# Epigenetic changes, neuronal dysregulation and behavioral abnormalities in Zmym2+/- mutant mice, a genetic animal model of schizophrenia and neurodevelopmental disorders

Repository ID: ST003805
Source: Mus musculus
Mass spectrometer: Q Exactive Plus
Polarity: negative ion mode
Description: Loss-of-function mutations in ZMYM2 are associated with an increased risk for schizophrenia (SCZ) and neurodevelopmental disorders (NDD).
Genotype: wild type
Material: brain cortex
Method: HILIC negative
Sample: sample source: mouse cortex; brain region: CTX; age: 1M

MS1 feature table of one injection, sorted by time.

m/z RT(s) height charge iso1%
73.030 476 3.1e5 - -
133.014 477 4.4e5 1 8
123.992 477 1.6e5 - -
89.024 477 1.2e6 - -
73.030 477 2.9e5 - -
172.992 478 3.4e5 - -
156.937 478 2.7e5 - -
214.892 478 2.4e5 - -
368.836 478 1.8e5 - -
432.825 478 1.4e5 - -
73.030 479 2.6e5 - -
79.957 479 1.8e5 - -
294.881 479 1.1e6 - -
232.903 479 9.8e5 - -
372.859 479 5.1e5 1 19
138.971 479 3.4e5 - -
210.992 479 1.5e5 - -
324.946 479 1.4e5 - -
133.014 479 4.3e5 - -
178.885 479 3.2e5 - -
168.982 479 2.6e5 - -
128.035 479 2.4e5 - -
168.991 479 1.0e6 - -
390.869 479 1.7e5 1 31
295.880 479 1.7e5 1 17
122.976 480 1.0e6 1 3
196.895 480 3.1e5 - -
174.041 480 2.8e5 - -
254.914 480 2.3e5 - -
194.947 480 1.6e6 - -
89.024 480 1.2e6 - -
158.926 480 6.2e5 - -
80.963 480 1.9e5 - -
112.052 480 5.9e5 - -
175.947 480 3.6e5 - -
296.870 480 2.2e5 - -
291.031 480 1.4e5 - -
312.892 480 9.4e5 - -
128.035 480 4.6e5 - -
235.914 480 4.4e5 - -
236.911 480 2.9e5 - -
330.880 480 2.4e5 - -
216.929 480 2.2e5 - -
223.987 480 1.9e5 - -
252.925 481 6.4e5 - -
236.903 481 6.0e5 - -
73.030 481 3.0e5 - -
275.089 481 2.2e5 1 14
476.094 481 1.9e5 1 20
314.881 481 1.7e5 - -
313.891 481 1.5e5 - -
96.976 481 1.8e5 - -
155.002 481 2.0e5 - -
94.981 481 1.6e6 - -
99.009 481 1.6e5 - -
122.976 482 9.7e5 - -
128.035 482 8.0e5 - -
243.063 482 2.2e5 1 14
132.030 482 2.0e5 - -
121.030 482 3.3e5 - -
89.024 482 1.3e6 - -
115.004 483 5.0e5 1 7
247.058 483 2.5e5 - -
359.110 483 2.0e5 - -
140.987 483 1.8e5 - -
99.009 483 1.5e5 - -
313.931 483 1.5e5 - -
229.047 484 5.0e5 1 11
73.030 484 3.0e5 - -
121.030 484 3.0e5 - -
146.046 485 1.1e6 - -
155.002 485 1.6e5 - -
96.977 485 1.4e5 - -
99.009 485 1.4e5 - -
89.025 485 1.3e6 - -
73.030 485 2.8e5 - -
96.009 486 5.4e5 - -
317.100 486 1.6e5 - -
96.976 486 1.8e5 - -
73.030 486 3.2e5 - -
99.009 487 1.6e5 - -
285.087 487 1.4e5 - -
76.970 487 1.6e6 - -
96.009 487 7.0e5 1 5
287.078 488 3.9e5 1 15
241.083 488 2.6e5 - -
96.960 489 1.6e5 - -
182.046 489 1.0e6 1 7
226.036 489 7.7e5 - -
96.009 489 6.2e5 - -
305.088 489 2.5e5 - -
155.046 489 2.1e5 - -
129.039 489 1.7e5 - -
341.040 489 3.2e5 1 16
71.014 489 2.6e5 - -
94.981 490 1.6e6 - -
89.025 490 8.7e5 - -
76.970 490 1.5e6 - -
89.024 490 1.2e6 - -
96.976 491 1.8e5 - -
